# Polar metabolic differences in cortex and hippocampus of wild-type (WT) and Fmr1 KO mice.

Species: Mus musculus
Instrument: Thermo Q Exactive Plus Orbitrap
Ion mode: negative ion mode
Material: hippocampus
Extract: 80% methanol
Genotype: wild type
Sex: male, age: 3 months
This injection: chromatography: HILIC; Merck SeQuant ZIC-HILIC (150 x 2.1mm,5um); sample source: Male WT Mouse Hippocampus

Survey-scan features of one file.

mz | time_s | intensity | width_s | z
305.248 | 96 | 3.2e4 | 11 | -
918.104 | 97 | 2.0e5 | 11 | 2
362.237 | 97 | 1.6e5 | 16 | -
610.645 | 97 | 1.3e5 | 6 | -
483.274 | 97 | 9.7e4 | 19 | -
293.143 | 97 | 7.6e4 | 11 | -
388.253 | 97 | 6.5e4 | 18 | -
346.693 | 97 | 5.8e4 | 7 | -
342.265 | 97 | 4.0e4 | 13 | -
224.027 | 97 | 3.9e4 | 4 | -
583.316 | 97 | 3.7e4 | 6 | -
286.273 | 97 | 3.6e4 | 14 | -
279.163 | 97 | 1.4e5 | 14 | 1
323.169 | 97 | 1.2e5 | 20 | -
337.184 | 97 | 6.5e4 | 23 | -
379.216 | 97 | 4.5e4 | 14 | -
398.229 | 97 | 3.6e4 | 9 | -
103.501 | 98 | 3.0e5 | 11 | -
103.557 | 98 | 2.9e5 | 7 | -
327.180 | 98 | 2.7e5 | 20 | -
337.133 | 98 | 2.7e5 | 13 | -
946.014 | 98 | 2.4e5 | 11 | -
917.731 | 98 | 2.1e5 | 7 | -
958.516 | 98 | 1.8e5 | 13 | 2
229.372 | 98 | 1.7e5 | 11 | -
229.498 | 98 | 1.6e5 | 10 | -
103.613 | 98 | 1.5e5 | 9 | -
229.623 | 98 | 1.2e5 | 11 | -
608.321 | 98 | 1.1e5 | 23 | -
267.233 | 98 | 8.8e4 | 20 | -
411.241 | 98 | 8.6e4 | 13 | -
109.378 | 98 | 8.5e4 | 6 | -
239.201 | 98 | 7.1e4 | 9 | -
295.228 | 98 | 6.9e4 | 19 | -
269.131 | 98 | 6.1e4 | 16 | -
437.268 | 98 | 5.7e4 | 32 | -
283.147 | 98 | 4.9e4 | 11 | -
522.739 | 98 | 4.8e4 | 11 | -
521.734 | 98 | 4.8e4 | 16 | -
280.236 | 98 | 4.2e4 | 23 | -
285.243 | 98 | 3.9e4 | 19 | -
323.189 | 98 | 3.9e4 | 19 | -
319.228 | 99 | 1.2e5 | 13 | 1
610.979 | 99 | 1.1e5 | 11 | -
295.137 | 99 | 1.1e5 | 13 | -
621.328 | 99 | 8.4e4 | 11 | -
523.287 | 99 | 7.0e4 | 20 | -
325.158 | 99 | 4.8e4 | 13 | -
275.169 | 99 | 3.2e4 | 17 | -
123.055 | 100 | 3.3e5 | 6 | -
163.061 | 100 | 3.3e5 | 7 | -
159.067 | 100 | 3.2e5 | 7 | -
299.259 | 100 | 2.8e5 | 18 | 1
82.040 | 100 | 2.7e5 | 6 | -
81.044 | 100 | 2.6e5 | 4 | -
926.988 | 100 | 2.5e5 | 13 | -
146.071 | 100 | 2.1e5 | 7 | -
172.062 | 100 | 2.1e5 | 6 | -
924.484 | 100 | 2.1e5 | 11 | 2
928.975 | 100 | 1.8e5 | 17 | -
531.273 | 100 | 1.5e5 | 15 | 1
161.082 | 100 | 1.3e5 | 6 | -
946.516 | 100 | 1.3e5 | 14 | -
225.186 | 100 | 1.1e5 | 13 | -
212.094 | 100 | 1.1e5 | 6 | -
910.474 | 100 | 1.1e5 | 11 | 2
225.089 | 100 | 8.8e4 | 6 | -
314.168 | 100 | 7.8e4 | 19 | -
268.138 | 100 | 6.1e4 | 23 | -
281.122 | 100 | 5.9e4 | 7 | -
697.357 | 100 | 5.5e4 | 26 | -
341.179 | 100 | 5.4e4 | 6 | -
355.161 | 100 | 4.8e4 | 10 | -
280.200 | 100 | 4.6e4 | 10 | -
255.244 | 100 | 1.6e5 | 17 | -
555.272 | 100 | 1.3e5 | 23 | -
255.215 | 100 | 6.8e4 | 20 | -
281.143 | 100 | 6.4e4 | 10 | -
247.170 | 100 | 6.1e4 | 11 | -
335.223 | 100 | 5.3e4 | 16 | -
311.187 | 100 | 4.9e4 | 6 | -
338.136 | 100 | 4.7e4 | 14 | -
255.190 | 100 | 4.6e4 | 8 | -
298.247 | 100 | 4.5e4 | 21 | -
297.207 | 100 | 4.4e4 | 16 | -
644.502 | 100 | 4.3e4 | 36 | -
507.272 | 100 | 3.8e4 | 14 | -
327.164 | 100 | 3.7e4 | 10 | -
258.241 | 100 | 3.7e4 | 9 | -
269.212 | 101 | 3.1e5 | 23 | 1
569.272 | 101 | 2.9e5 | 23 | -
279.127 | 101 | 1.2e5 | 11 | -
927.486 | 101 | 9.7e4 | 9 | -
313.238 | 101 | 9.1e4 | 20 | -
239.105 | 101 | 8.9e4 | 6 | -
270.252 | 101 | 8.8e4 | 20 | -
243.196 | 101 | 7.4e4 | 17 | -
254.221 | 101 | 6.2e4 | 20 | -
652.309 | 101 | 5.3e4 | 14 | -
277.144 | 101 | 5.2e4 | 11 | -
255.365 | 101 | 5.0e4 | 11 | -
262.225 | 101 | 4.3e4 | 11 | -
248.080 | 101 | 1.7e5 | 17 | 2
643.289 | 101 | 7.7e4 | 23 | 1
256.191 | 101 | 6.3e4 | 17 | -
268.147 | 101 | 2.9e4 | 11 | -
271.228 | 103 | 3.1e5 | 14 | -
945.508 | 103 | 2.3e5 | 16 | -
620.661 | 103 | 1.5e5 | 11 | 3
959.527 | 103 | 1.4e5 | 16 | 2
928.469 | 103 | 1.3e5 | 26 | -
311.654 | 103 | 1.2e5 | 11 | 2
251.096 | 103 | 9.8e4 | 9 | -
221.154 | 103 | 9.6e4 | 18 | -
236.105 | 103 | 8.0e4 | 16 | -
241.181 | 103 | 6.8e4 | 16 | -
624.316 | 103 | 6.3e4 | 30 | -
311.160 | 103 | 6.2e4 | 6 | -
255.197 | 103 | 6.0e4 | 13 | -
463.306 | 103 | 4.2e4 | 16 | -
277.181 | 103 | 3.4e4 | 6 | -
623.194 | 103 | 7.8e4 | 11 | -
435.252 | 103 | 6.5e4 | 23 | -
241.072 | 103 | 5.7e4 | 14 | -
377.200 | 103 | 5.4e4 | 17 | -
285.134 | 103 | 4.0e4 | 17 | -
239.165 | 103 | 3.4e4 | 19 | -
594.342 | 103 | 3.3e4 | 20 | -
484.277 | 103 | 3.2e4 | 20 | -
327.218 | 103 | 3.2e4 | 13 | -
312.128 | 103 | 3.2e4 | 11 | -
80.300 | 104 | 1.2e5 | 10 | -
80.337 | 104 | 8.4e4 | 11 | -
290.188 | 104 | 6.1e4 | 17 | -
257.212 | 104 | 4.5e4 | 16 | -
621.664 | 104 | 4.5e4 | 10 | -
228.233 | 104 | 4.3e4 | 13 | -
287.106 | 104 | 3.3e4 | 10 | -
291.100 | 104 | 3.0e4 | 7 | -
279.197 | 104 | 1.8e5 | 13 | -
274.112 | 104 | 9.7e4 | 11 | -
270.143 | 104 | 7.8e4 | 7 | -
268.069 | 104 | 6.7e4 | 11 | -
570.274 | 104 | 5.8e4 | 24 | -
573.295 | 104 | 5.5e4 | 29 | -
449.327 | 104 | 4.4e4 | 32 | -
297.170 | 104 | 3.5e4 | 11 | -
283.229 | 104 | 3.3e4 | 20 | -
267.197 | 104 | 3.2e4 | 14 | -
464.314 | 104 | 3.0e4 | 26 | -
233.154 | 105 | 1.4e5 | 13 | 1
101.059 | 105 | 8.5e4 | 20 | -
197.154 | 105 | 8.2e4 | 9 | -
272.231 | 105 | 7.5e4 | 17 | -
239.129 | 105 | 6.9e4 | 19 | -
263.129 | 105 | 6.6e4 | 12 | -
315.254 | 105 | 6.5e4 | 14 | -
522.237 | 105 | 6.3e4 | 23 | -
255.160 | 105 | 4.6e4 | 10 | -
328.122 | 105 | 3.6e4 | 10 | -
233.191 | 105 | 3.4e4 | 13 | -
522.284 | 106 | 1.9e5 | 19 | -
222.144 | 106 | 8.4e4 | 17 | -
544.268 | 106 | 5.5e4 | 22 | -
287.223 | 106 | 5.3e4 | 20 | -
481.314 | 106 | 4.4e4 | 29 | -
283.192 | 106 | 3.8e4 | 26 | -
580.326 | 106 | 3.2e4 | 17 | -
609.324 | 106 | 3.1e4 | 13 | -
333.207 | 107 | 2.9e5 | 12 | 1
80.263 | 107 | 1.4e5 | 9 | -
186.078 | 107 | 1.3e5 | 7 | -
198.078 | 107 | 8.0e4 | 6 | -
249.149 | 107 | 8.0e4 | 16 | -
445.296 | 107 | 7.7e4 | 17 | -
251.129 | 107 | 7.6e4 | 9 | -
167.143 | 107 | 6.4e4 | 13 | -
316.200 | 107 | 5.5e4 | 10 | -
205.123 | 107 | 5.5e4 | 7 | -
327.254 | 107 | 4.7e4 | 11 | -
255.124 | 107 | 4.0e4 | 19 | -
256.101 | 107 | 3.9e4 | 12 | -
584.263 | 107 | 3.8e4 | 4 | -
271.191 | 107 | 3.6e4 | 17 | -
229.180 | 107 | 3.6e4 | 9 | -
271.207 | 107 | 4.8e4 | 11 | -
436.283 | 107 | 4.5e4 | 22 | -
369.219 | 107 | 4.4e4 | 11 | -
500.278 | 107 | 4.2e4 | 27 | -
565.362 | 107 | 3.8e4 | 24 | -
602.329 | 107 | 3.7e4 | 33 | -
407.784 | 107 | 3.7e4 | 13 | -
663.394 | 107 | 3.3e4 | 7 | -
233.118 | 108 | 1.5e5 | 10 | 1
207.138 | 108 | 1.4e5 | 13 | -
167.107 | 108 | 1.1e5 | 10 | -
452.278 | 108 | 1.1e5 | 24 | -
183.138 | 108 | 9.3e4 | 16 | -
791.591 | 108 | 7.2e4 | 17 | -
152.995 | 108 | 6.1e4 | 16 | -
